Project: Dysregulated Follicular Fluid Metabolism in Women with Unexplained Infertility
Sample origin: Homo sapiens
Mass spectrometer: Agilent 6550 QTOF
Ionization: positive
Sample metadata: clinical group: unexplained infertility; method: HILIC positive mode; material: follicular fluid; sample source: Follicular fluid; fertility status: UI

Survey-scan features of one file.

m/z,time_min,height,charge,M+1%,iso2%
473.1746,1.50,1.6e4,-,-,-
759.2925,1.50,1.4e4,1,41,-
754.3369,1.50,1.3e4,-,-,-
833.6436,1.50,1.3e4,-,-,-
395.2007,1.50,1.2e4,-,-,-
789.6677,1.50,1.1e4,-,-,-
773.6436,1.50,8.8e3,-,-,-
181.0971,1.50,8.6e3,-,-,-
827.6912,1.50,7.8e3,1,67,-
175.1467,1.50,7.8e3,-,-,-
426.3543,1.50,7.3e3,-,-,-
595.2096,1.50,6.6e3,-,-,-
717.5835,1.50,6.6e3,-,-,-
752.5520,1.50,6.2e3,-,-,-
750.5363,1.50,5.9e3,-,-,-
727.5633,1.50,5.6e3,-,-,-
781.6113,1.50,5.5e3,-,-,-
252.1591,1.50,5.5e3,-,-,-
118.0849,1.50,5.3e3,-,-,-
251.0918,1.50,5.3e3,-,-,-
775.2712,1.50,5.3e3,-,-,-
197.1359,1.50,5.1e3,-,-,-
127.0854,1.50,4.8e3,-,-,-
390.2446,1.50,4.7e3,-,-,-
185.1338,1.50,4.7e3,-,-,-
724.5249,1.50,4.5e3,-,-,-
748.5223,1.50,4.3e3,-,-,-
173.1299,1.50,4.2e3,-,-,-
570.4523,1.50,4.0e3,-,-,-
340.1725,1.56,1.8e4,-,-,-
157.0958,1.56,1.7e4,-,-,-
211.1170,1.56,1.3e4,-,-,-
537.5304,1.56,1.3e4,1,34,-
417.1491,1.56,1.2e4,-,-,-
271.0944,1.56,1.2e4,-,-,-
689.5528,1.56,1.1e4,-,-,-
565.5617,1.56,1.1e4,1,37,-
393.1849,1.56,8.6e3,-,-,-
166.0488,1.56,7.8e3,-,-,-
167.0906,1.56,7.4e3,-,-,-
109.0744,1.56,4.5e3,-,-,-
108.0795,1.56,4.1e3,-,-,-
958.6229,1.56,4.1e3,-,-,-
155.1170,1.56,3.7e3,-,-,-
718.8094,1.56,3.6e3,-,-,-
130.0849,1.56,3.4e3,-,-,-
102.0901,1.61,1.6e4,-,-,-
177.1298,1.61,1.4e4,-,-,-
539.1853,1.61,1.1e4,1,28,-
185.1051,1.61,9.7e3,-,-,-
235.1172,1.61,9.0e3,-,-,-
204.1212,1.61,8.0e3,-,-,-
694.4170,1.61,7.6e3,2,60,-
738.4426,1.61,7.5e3,2,80,-
481.1817,1.61,7.2e3,-,-,-
782.4702,1.61,6.4e3,2,82,-
447.1596,1.61,6.2e3,-,-,-
804.4820,1.61,5.7e3,-,-,-
672.4042,1.61,5.4e3,2,66,-
741.5236,1.61,5.3e3,1,50,-
232.1535,1.61,4.3e3,-,-,-
650.3914,1.61,4.2e3,-,-,-
343.2924,1.61,3.3e3,-,-,-
716.4298,1.65,8.0e3,2,63,-
760.4558,1.65,7.8e3,2,80,-
140.0800,1.65,7.6e3,-,-,-
441.3284,1.65,6.0e3,-,-,-
491.3550,1.65,5.1e3,-,-,-
826.4952,1.65,3.5e3,-,-,-
628.3780,1.65,3.1e3,-,-,-
143.0802,1.72,9.5e3,-,-,-
479.3548,1.72,5.7e3,-,-,-
611.2023,1.72,4.3e3,-,-,-
132.1368,1.72,3.0e3,-,-,-
100.1108,1.77,1.1e4,-,-,-
235.0591,1.77,8.0e3,-,-,-
326.3750,1.77,2.5e3,-,-,-
740.5150,1.77,1.7e3,-,-,-
116.1056,1.82,1.2e4,-,-,-
556.4374,1.82,4.1e3,-,-,-
806.6646,1.82,2.9e3,-,-,-
198.0774,1.89,9.8e3,-,-,-
245.1785,1.89,6.5e3,-,-,-
284.3287,1.97,2.7e3,-,-,-
658.5033,1.97,2.3e3,-,-,-
584.4676,1.97,1.9e3,-,-,-
644.4880,1.97,1.8e3,-,-,-
777.3030,2.03,1.7e4,1,38,-
275.1405,2.03,1.3e4,-,-,-
142.1214,2.03,1.3e4,-,-,-
449.3449,2.03,9.8e3,1,33,-
300.1058,2.03,4.5e3,-,-,-
475.2043,2.03,3.4e3,-,-,-
576.2758,2.03,3.4e3,-,-,-
475.1715,2.03,2.6e3,-,-,-
577.4086,2.03,2.2e3,-,-,-
540.4406,2.03,2.2e3,-,-,-
673.5216,2.03,2.0e3,-,-,-
566.4233,2.09,1.1e4,1,33,-
230.1007,2.09,1.1e4,-,-,-
170.0799,2.09,1.0e4,-,-,-
137.0945,2.09,9.5e3,-,-,-
266.1214,2.09,9.1e3,-,-,-
133.0837,2.09,8.5e3,-,-,-
249.0971,2.09,7.2e3,-,-,-
211.1658,2.09,7.0e3,-,-,-
218.1382,2.09,6.0e3,-,-,-
329.1306,2.09,5.4e3,-,-,-
333.0962,2.09,5.1e3,-,-,-
828.5435,2.09,4.9e3,-,-,-
134.0681,2.09,4.7e3,-,-,-
193.1569,2.09,4.5e3,-,-,-
228.0964,2.09,4.5e3,-,-,-
355.1068,2.09,3.7e3,-,-,-
268.0948,2.09,3.7e3,-,-,-
523.2254,2.09,3.3e3,-,-,-
277.0846,2.09,3.2e3,-,-,-
312.1644,2.09,3.1e3,-,-,-
327.1555,2.09,3.1e3,-,-,-
188.1273,2.09,2.8e3,-,-,-
289.0878,2.09,2.7e3,-,-,-
689.2883,2.09,2.6e3,-,-,-
491.1856,2.09,2.6e3,-,-,-
487.2085,2.09,2.5e3,-,-,-
571.2124,2.09,2.4e3,-,-,-
832.5772,2.16,1.7e4,1,44,-
160.1064,2.16,1.6e4,-,-,-
675.5377,2.16,1.4e4,1,37,-
804.5457,2.16,1.2e4,1,44,-
876.6763,2.16,7.5e3,1,54,-
736.5383,2.16,7.3e3,1,45,-
121.0380,2.16,7.2e3,-,-,-
830.5598,2.16,5.9e3,1,48,-
818.6016,2.16,5.4e3,-,-,-
848.6449,2.16,5.4e3,1,50,-
215.1737,2.16,4.8e3,-,-,-
174.1119,2.16,4.4e3,-,-,-
297.1439,2.16,3.6e3,-,-,-
820.5180,2.16,3.1e3,-,-,-
824.5490,2.16,2.8e3,-,-,-
316.1488,2.16,2.7e3,-,-,-
488.2966,2.16,2.7e3,-,-,-
209.0805,2.16,2.4e3,-,-,-
256.1280,2.16,2.3e3,-,-,-
797.5294,2.16,2.1e3,-,-,-
328.1578,2.16,2.0e3,-,-,-
878.6918,2.21,1.6e4,1,49,29
792.5835,2.21,1.5e4,1,46,-
850.6609,2.21,1.2e4,1,56,-
113.0699,2.21,1.1e4,-,-,-
822.6289,2.21,1.1e4,1,47,-
820.6116,2.21,8.4e3,1,48,-
824.6431,2.21,7.5e3,1,45,-
344.2765,2.21,4.3e3,-,-,-
864.6390,2.21,4.0e3,-,-,-
826.6585,2.21,3.4e3,-,-,-
578.4120,2.21,3.4e3,-,-,-
342.2611,2.21,3.1e3,-,-,-
214.1167,2.25,8.3e3,-,-,-
840.6347,2.25,6.6e3,1,43,-
852.6737,2.25,6.2e3,1,44,-
207.0481,2.25,4.7e3,-,-,-
459.2124,2.25,4.0e3,-,-,-
338.1769,2.25,4.0e3,-,-,-
842.6479,2.25,3.5e3,-,-,-
963.6011,2.25,3.1e3,-,-,-
257.1506,2.25,2.9e3,-,-,-
989.6175,2.30,1.3e4,1,54,-
995.6620,2.30,1.2e4,1,45,26
991.6335,2.30,1.2e4,1,51,-
886.6244,2.30,8.8e3,1,41,-
996.7309,2.30,6.8e3,1,61,30
774.5998,2.30,6.0e3,1,44,-
159.0751,2.30,5.2e3,-,-,-
861.6610,2.30,4.2e3,1,57,-
854.6915,2.30,3.7e3,-,-,-
951.6362,2.30,3.3e3,-,-,-
994.7118,2.30,3.1e3,-,-,-
226.1780,2.30,3.0e3,-,-,-
844.6510,2.30,2.6e3,-,-,-
241.0941,2.30,2.3e3,-,-,-
470.2165,2.35,1.5e4,1,19,-
756.5479,2.35,1.5e4,1,46,-
653.2709,2.35,1.4e4,1,27,-
550.1725,2.35,1.3e4,-,-,-
816.6323,2.35,8.4e3,1,45,-
733.2279,2.35,8.3e3,-,-,-
836.3261,2.35,6.7e3,-,-,-
938.2645,2.35,3.2e3,-,-,-
461.2285,2.35,2.5e3,-,-,-
585.3694,2.35,2.4e3,-,-,-
746.5978,2.43,1.7e4,1,38,16
755.2097,2.43,1.6e4,1,25,20
705.4057,2.43,1.4e4,1,36,-
703.3905,2.43,1.1e4,1,37,-
732.5472,2.43,1.1e4,1,41,-
588.1281,2.43,1.0e4,-,-,-
718.5705,2.43,5.7e3,1,57,-
405.0730,2.43,5.5e3,-,-,-
727.3901,2.43,5.2e3,-,-,-
308.2193,2.43,2.8e3,-,-,-
729.4036,2.43,2.5e3,-,-,-
141.1010,2.43,2.5e3,-,-,-
590.1258,2.43,2.2e3,-,-,-
154.0860,2.47,9.0e3,-,-,-
720.5823,2.47,7.6e3,1,44,-
126.0541,2.47,7.0e3,-,-,-
180.0862,2.47,5.9e3,-,-,-
101.0587,2.47,4.2e3,-,-,-
241.1161,2.47,4.0e3,-,-,-
208.0411,2.47,3.5e3,-,-,-
224.0156,2.47,3.5e3,-,-,-
227.1502,2.47,3.1e3,-,-,-
552.3961,2.47,2.8e3,-,-,-
290.1364,2.51,1.5e4,1,26,-
423.1664,2.51,8.4e3,-,-,-
113.1063,2.51,8.1e3,-,-,-
244.1163,2.51,5.8e3,-,-,-
730.5325,2.51,3.4e3,-,-,-
706.5316,2.51,3.1e3,-,-,-
721.4996,2.51,3.0e3,-,-,-
592.4646,2.51,2.5e3,-,-,-
798.5353,2.51,2.5e3,-,-,-
468.3847,2.51,2.3e3,-,-,-
480.3406,2.58,9.9e3,1,27,-
151.0739,2.58,7.5e3,-,-,-
134.1162,2.58,4.8e3,-,-,-
215.1374,2.58,4.6e3,-,-,-
200.1275,2.58,4.5e3,-,-,-
234.0958,2.58,3.8e3,-,-,-
754.3360,2.58,3.7e3,-,-,-
884.4281,2.58,3.6e3,-,-,-
288.1100,2.58,3.2e3,-,-,-
219.1086,2.58,3.2e3,-,-,-
284.1263,2.58,3.0e3,-,-,-
182.0255,2.58,3.0e3,-,-,-
164.0698,2.58,2.9e3,-,-,-
228.1235,2.58,2.6e3,-,-,-
510.3518,2.62,1.6e4,1,30,-
568.3360,2.62,1.6e4,1,38,-
478.3254,2.62,9.4e3,-,-,-
550.3818,2.62,8.6e3,1,36,-
548.3642,2.62,7.2e3,-,-,-
196.0956,2.62,7.0e3,-,-,-
570.3510,2.62,6.5e3,1,37,-
142.0849,2.62,5.6e3,-,-,-
460.2401,2.62,5.3e3,-,-,-
871.6213,2.62,5.3e3,1,55,-
334.1778,2.62,4.8e3,-,-,-
701.3728,2.62,4.7e3,-,-,-
217.1636,2.62,4.6e3,-,-,-
370.2180,2.62,4.1e3,-,-,-
332.1683,2.62,3.4e3,-,-,-
506.3555,2.62,3.2e3,-,-,-
230.1376,2.62,3.1e3,-,-,-
873.6361,2.62,3.1e3,-,-,-
216.0850,2.62,2.9e3,-,-,-
899.6514,2.62,2.8e3,-,-,-
146.1272,2.62,2.7e3,-,-,-
181.0859,2.62,2.6e3,-,-,-
327.2098,2.62,2.5e3,-,-,-
572.3647,2.62,2.4e3,-,-,-
216.1215,2.69,1.2e4,-,-,-
193.0479,2.69,9.9e3,-,-,-
110.0588,2.69,8.2e3,-,-,-
150.0655,2.69,8.2e3,-,-,-
132.1006,2.69,6.5e3,-,-,-
355.1022,2.69,6.4e3,-,-,-
319.1172,2.69,6.3e3,-,-,-
127.1213,2.69,3.9e3,-,-,-
599.2655,2.69,3.7e3,-,-,-
449.1735,2.69,3.2e3,-,-,-
389.2135,2.69,3.2e3,-,-,-
528.2663,2.74,1.7e4,1,28,-
273.0939,2.74,1.3e4,-,-,-
776.5063,2.74,1.3e4,1,52,-
508.3716,2.74,9.6e3,-,-,-
280.1879,2.74,7.9e3,-,-,-
429.2037,2.74,7.5e3,-,-,-
174.1475,2.74,7.0e3,-,-,-
598.3447,2.74,4.4e3,-,-,-
650.5884,2.74,3.7e3,-,-,-
678.6200,2.74,3.1e3,-,-,-
415.1352,2.74,2.7e3,-,-,-
131.0692,2.78,1.6e4,-,-,-
406.1788,2.78,1.2e4,1,29,-
227.1234,2.78,7.3e3,-,-,-
267.1684,2.78,6.3e3,-,-,-
480.1969,2.78,5.5e3,-,-,-
293.1209,2.78,5.2e3,-,-,-
702.2814,2.78,4.5e3,-,-,-
644.4651,2.78,4.2e3,-,-,-
526.4260,2.78,3.9e3,-,-,-
566.3197,2.78,3.7e3,-,-,-
562.3237,2.78,3.5e3,-,-,-
576.2745,2.78,3.0e3,-,-,-
367.1400,2.85,1.7e4,1,19,-
409.2417,2.85,1.2e4,-,-,-
500.2564,2.85,1.2e4,1,25,-
482.3202,2.85,9.3e3,-,-,-
389.1211,2.85,5.9e3,-,-,-
522.2056,2.85,3.9e3,-,-,-
684.2698,2.85,3.1e3,-,-,-
502.3214,2.85,2.6e3,-,-,-
542.3180,2.90,1.5e4,1,30,-
289.0890,2.90,1.3e4,-,-,-
409.1470,2.90,1.2e4,-,-,-
331.0774,2.90,9.7e3,-,-,-
262.1630,2.90,9.4e3,-,-,-
391.1363,2.90,7.8e3,-,-,-
209.1504,2.90,5.8e3,-,-,-
413.2115,2.90,4.9e3,-,-,-
524.2211,2.90,4.0e3,-,-,-
300.2117,2.90,3.5e3,-,-,-
535.2943,2.90,3.5e3,-,-,-
239.1012,2.90,3.2e3,-,-,-
486.2835,2.90,2.9e3,-,-,-
655.2645,2.90,2.7e3,-,-,-
868.3783,2.90,2.6e3,-,-,-
361.1435,2.95,1.4e4,-,-,-
431.1285,2.95,1.1e4,-,-,-
250.1264,2.95,9.0e3,-,-,-
113.0592,2.95,8.0e3,-,-,-
232.1157,2.95,7.2e3,-,-,-
585.3698,2.95,6.3e3,-,-,-
218.1467,2.95,3.7e3,-,-,-
129.0648,2.95,3.7e3,-,-,-
474.2516,2.95,2.9e3,-,-,-
208.1369,3.01,6.7e3,-,-,-
317.0617,3.01,6.2e3,-,-,-
117.0535,3.01,6.2e3,-,-,-
491.1860,3.01,5.7e3,-,-,-
180.1002,3.01,5.4e3,-,-,-
110.0953,3.01,4.9e3,-,-,-
279.1044,3.01,4.7e3,-,-,-
776.5703,3.01,4.1e3,-,-,-
278.1207,3.01,3.0e3,-,-,-
147.0430,3.06,1.7e4,-,-,-
333.1530,3.06,1.2e4,-,-,-
363.1032,3.06,8.2e3,-,-,-
343.2928,3.06,8.0e3,-,-,-
531.1798,3.06,7.9e3,-,-,-
163.0950,3.06,7.5e3,-,-,-
427.1880,3.06,7.5e3,-,-,-
119.0478,3.06,6.4e3,-,-,-
240.2301,3.06,5.9e3,-,-,-
327.1556,3.06,5.4e3,-,-,-
958.6234,3.06,5.2e3,1,58,-
398.1610,3.06,5.1e3,-,-,-
467.1504,3.06,4.5e3,-,-,-
342.1730,3.06,4.4e3,-,-,-
440.1883,3.06,4.3e3,-,-,-
482.4000,3.06,3.9e3,-,-,-
387.1960,3.06,3.7e3,-,-,-
197.0806,3.06,3.4e3,-,-,-
455.2974,3.06,3.3e3,-,-,-
172.1310,3.06,2.8e3,-,-,-
231.1427,3.10,6.3e3,-,-,-
387.1608,3.10,5.4e3,-,-,-
422.2347,3.10,5.3e3,-,-,-
483.3602,3.10,4.9e3,-,-,-
369.2126,3.10,4.5e3,-,-,-
242.1272,3.10,4.3e3,-,-,-
689.2883,3.10,3.9e3,-,-,-
531.2132,3.10,3.8e3,-,-,-
772.3474,3.10,3.5e3,-,-,-
298.1957,3.17,1.7e4,1,17,-
351.1738,3.17,1.4e4,-,-,-
225.1466,3.17,1.2e4,-,-,-
260.1484,3.17,1.1e4,-,-,-
793.2789,3.17,8.3e3,1,42,-
568.3676,3.17,6.7e3,1,51,-
425.1615,3.17,6.6e3,-,-,-
194.0798,3.17,6.4e3,-,-,-
123.1156,3.17,5.2e3,-,-,-
138.0990,3.17,5.0e3,-,-,-
593.1963,3.17,4.4e3,-,-,-
505.2141,3.17,4.3e3,-,-,-
267.1331,3.17,4.2e3,-,-,-
234.1327,3.17,4.0e3,-,-,-
297.2385,3.17,3.6e3,-,-,-
166.0717,3.17,3.4e3,-,-,-
355.2420,3.17,3.1e3,-,-,-
337.1572,3.17,3.1e3,-,-,-
284.1274,3.17,2.8e3,-,-,-
593.2714,3.21,1.7e4,1,40,-
274.2718,3.21,1.6e4,1,20,-
292.1519,3.21,1.5e4,1,29,-
189.1257,3.21,1.1e4,-,-,-
426.3545,3.21,1.0e4,-,-,-
258.1062,3.21,7.7e3,-,-,-
306.0994,3.21,7.6e3,-,-,-
184.1057,3.21,7.4e3,-,-,-
251.0908,3.21,7.1e3,-,-,-
404.2242,3.21,6.7e3,-,-,-
151.0382,3.21,6.2e3,-,-,-
489.1339,3.21,5.7e3,-,-,-
230.1017,3.21,5.5e3,-,-,-
639.2848,3.21,5.1e3,-,-,-
536.2445,3.21,4.8e3,-,-,-
